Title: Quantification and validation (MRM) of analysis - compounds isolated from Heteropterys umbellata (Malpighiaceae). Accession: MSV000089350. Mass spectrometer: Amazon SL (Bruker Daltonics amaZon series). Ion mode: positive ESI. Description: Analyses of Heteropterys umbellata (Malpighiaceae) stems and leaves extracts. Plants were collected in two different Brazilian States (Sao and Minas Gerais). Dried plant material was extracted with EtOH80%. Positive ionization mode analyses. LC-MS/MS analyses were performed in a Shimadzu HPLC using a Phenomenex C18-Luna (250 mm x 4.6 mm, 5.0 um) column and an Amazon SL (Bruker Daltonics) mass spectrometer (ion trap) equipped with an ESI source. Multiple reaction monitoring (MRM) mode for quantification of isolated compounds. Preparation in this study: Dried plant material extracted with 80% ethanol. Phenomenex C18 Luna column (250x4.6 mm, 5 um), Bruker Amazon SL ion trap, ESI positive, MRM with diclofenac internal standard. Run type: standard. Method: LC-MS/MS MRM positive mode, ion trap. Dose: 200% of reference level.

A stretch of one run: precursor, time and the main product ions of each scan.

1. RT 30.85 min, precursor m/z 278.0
276.1  48, 278.0  100, 278.2  20

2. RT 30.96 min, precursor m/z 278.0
276.1  59, 278.0  100, 278.2  35

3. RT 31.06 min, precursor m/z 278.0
276.3  33, 278.0  100, 278.2  51

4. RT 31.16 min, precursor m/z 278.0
276.3  30, 278.0  100, 278.2  19

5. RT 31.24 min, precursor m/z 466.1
465.0  66, 465.3  100, 465.8  4, 466.2  59

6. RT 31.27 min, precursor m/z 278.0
275.8  37, 276.1  16, 277.9  100, 278.3  37

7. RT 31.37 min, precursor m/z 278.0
275.8  24, 276.1  20, 277.9  100, 278.2  31

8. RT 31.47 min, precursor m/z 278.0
276.2  15, 278.0  100, 278.2  51

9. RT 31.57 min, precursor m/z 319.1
317.1  15, 319.1  100

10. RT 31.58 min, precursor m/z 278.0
276.1  40, 278.0  100, 278.2  62

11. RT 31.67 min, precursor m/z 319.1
317.1  52, 319.1  100, 319.4  22

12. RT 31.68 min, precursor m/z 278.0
276.1  92, 278.0  100, 278.2  42

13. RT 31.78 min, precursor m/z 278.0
276.1  52, 276.2  7, 277.9  100, 278.2  65

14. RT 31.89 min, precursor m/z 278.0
276.0  14, 276.3  36, 278.1  100

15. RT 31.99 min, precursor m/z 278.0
276.3  28, 277.6  11, 278.1  100, 278.2  24

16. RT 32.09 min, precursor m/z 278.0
276.0  4, 277.6  12, 278.0  100, 278.3  35

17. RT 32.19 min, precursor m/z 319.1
319.1  100, 319.3  12

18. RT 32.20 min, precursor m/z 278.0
276.0  8, 278.0  100, 278.3  55

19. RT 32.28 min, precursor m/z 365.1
363.0  2, 363.3  17, 365.1  100, 365.4  14

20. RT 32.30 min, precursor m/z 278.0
275.9  25, 276.2  5, 278.1  100, 278.3  15

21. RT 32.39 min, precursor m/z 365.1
363.1  34, 363.4  5, 365.2  100

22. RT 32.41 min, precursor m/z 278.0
275.9  23, 276.2  5, 278.1  100, 278.3  3

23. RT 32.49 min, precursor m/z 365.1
363.1  70, 365.0  23, 365.3  100

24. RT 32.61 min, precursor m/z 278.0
276.1  34, 278.0  100, 278.2  41

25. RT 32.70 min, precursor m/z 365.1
363.1  78, 363.3  17, 365.1  100, 365.3  14

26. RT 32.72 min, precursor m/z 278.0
276.4  32, 278.0  100, 278.2  24

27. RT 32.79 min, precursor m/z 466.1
464.3  100, 466.0  7

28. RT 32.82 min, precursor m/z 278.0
276.1  27, 276.4  42, 278.2  100

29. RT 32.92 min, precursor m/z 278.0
276.2  39, 278.1  100, 278.2  26

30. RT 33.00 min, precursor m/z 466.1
464.2  7, 465.9  100

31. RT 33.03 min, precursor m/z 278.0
276.0  71, 276.2  27, 278.0  100

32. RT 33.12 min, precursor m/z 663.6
237.1  18, 248.9  10, 253.1  25, 270.9  11, 283.1  12, 297.1  9, 323.0  12, 329.1  10, 357.1  11, 367.1  13, 369.2  9, 385.2  14, 442.1  11, 455.3  13, 495.3  25, 515.3  11, 551.3  100, 551.7  19, 560.3  10, 607.4  77, 607.7  14, 616.2  11

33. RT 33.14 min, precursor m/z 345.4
123.2  23, 125.2  7, 132.2  7, 137.0  34, 197.0  43, 197.4  8, 210.9  12, 212.8  23, 237.1  9, 259.1  11, 271.1  93, 271.4  15, 291.0  20, 297.1  8, 299.9  8, 317.2  12, 327.1  67, 327.5  12, 328.1  11, 343.2  8, 345.2  100, 345.5  13

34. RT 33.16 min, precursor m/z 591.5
209.0  54, 223.0  52, 237.0  53, 251.0  77, 255.0  81, 269.0  61, 271.0  53, 283.1  65, 297.1  53, 311.1  100, 313.1  48, 357.0  47, 369.2  48, 385.1  63, 403.2  59, 405.3  45, 431.2  63, 503.3  54, 517.2  45, 554.1  65, 554.8  60, 573.2  80

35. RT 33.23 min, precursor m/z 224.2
109.3  1, 111.3  1, 123.2  2, 155.1  2, 162.9  1, 165.1  4, 179.0  1, 181.0  1, 188.9  1, 191.2  1, 195.1  4, 195.9  1, 200.9  1, 205.1  3, 224.1  100, 224.5  13

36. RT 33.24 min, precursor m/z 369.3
123.4  3, 155.2  2, 157.1  1, 179.0  8, 181.1  3, 195.0  2, 196.9  1, 209.0  23, 238.1  2, 277.2  2, 281.1  1, 283.1  3, 295.1  6, 295.9  2, 310.9  1, 324.3  2, 332.3  3, 332.7  2, 350.2  2, 351.1  10, 359.1  1, 369.4  100

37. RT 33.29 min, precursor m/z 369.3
131.2  3, 179.2  4, 195.0  2, 209.0  8, 217.2  2, 224.9  3, 235.1  4, 237.0  4, 248.1  2, 251.1  6, 263.9  2, 280.1  2, 282.1  2, 283.1  5, 295.3  4, 297.9  3, 305.0  4, 308.0  4, 333.0  4, 350.2  5, 351.2  4, 369.4  100

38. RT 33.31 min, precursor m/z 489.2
137.1  27, 192.9  29, 197.0  32, 209.0  58, 211.0  50, 255.0  57, 267.0  78, 269.1  36, 281.1  46, 283.1  75, 287.0  30, 308.8  27, 329.1  27, 343.0  31, 357.0  60, 401.2  42, 403.2  57, 415.1  48, 446.2  34, 457.1  28, 471.2  100, 472.3  38

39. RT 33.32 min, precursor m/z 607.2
195.1  53, 197.0  100, 211.0  71, 237.0  36, 245.0  45, 269.2  34, 271.0  75, 283.1  40, 286.9  35, 293.1  32, 311.2  41, 325.2  32, 343.2  32, 345.0  44, 385.1  86, 405.1  33, 409.2  35, 459.2  31, 474.2  38, 477.2  52, 533.2  77, 543.1  31

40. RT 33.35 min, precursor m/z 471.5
213.1  10, 259.1  100, 259.5  8, 266.9  28, 280.1  62, 280.5  5, 284.8  12, 408.3  42, 412.6  12, 435.1  46, 452.3  28

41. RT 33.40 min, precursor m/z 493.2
195.0  19, 197.0  22, 211.0  58, 239.1  35, 251.1  19, 252.9  19, 255.1  16, 271.0  83, 285.0  51, 286.9  41, 311.0  17, 335.2  23, 345.1  27, 361.1  20, 404.2  19, 419.1  100, 419.5  16, 447.2  18, 457.2  20, 458.1  21, 474.2  16, 475.1  80

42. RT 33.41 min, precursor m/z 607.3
181.0  46, 249.9  33, 253.0  55, 255.1  33, 267.1  36, 269.1  71, 283.0  33, 301.0  58, 311.1  59, 329.1  86, 339.1  46, 345.1  53, 353.2  34, 371.2  33, 385.0  73, 401.1  68, 417.2  39, 477.1  48, 519.2  80, 533.2  100, 588.2  37, 589.0  33

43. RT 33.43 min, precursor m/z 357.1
113.3  13, 123.1  16, 131.2  16, 137.1  37, 147.2  10, 151.1  27, 196.9  33, 204.9  16, 209.0  60, 209.3  10, 210.9  11, 224.9  14, 266.1  12, 269.8  13, 323.1  17, 325.1  27, 327.2  11, 333.2  42, 338.2  39, 339.4  9, 357.1  100, 357.5  8
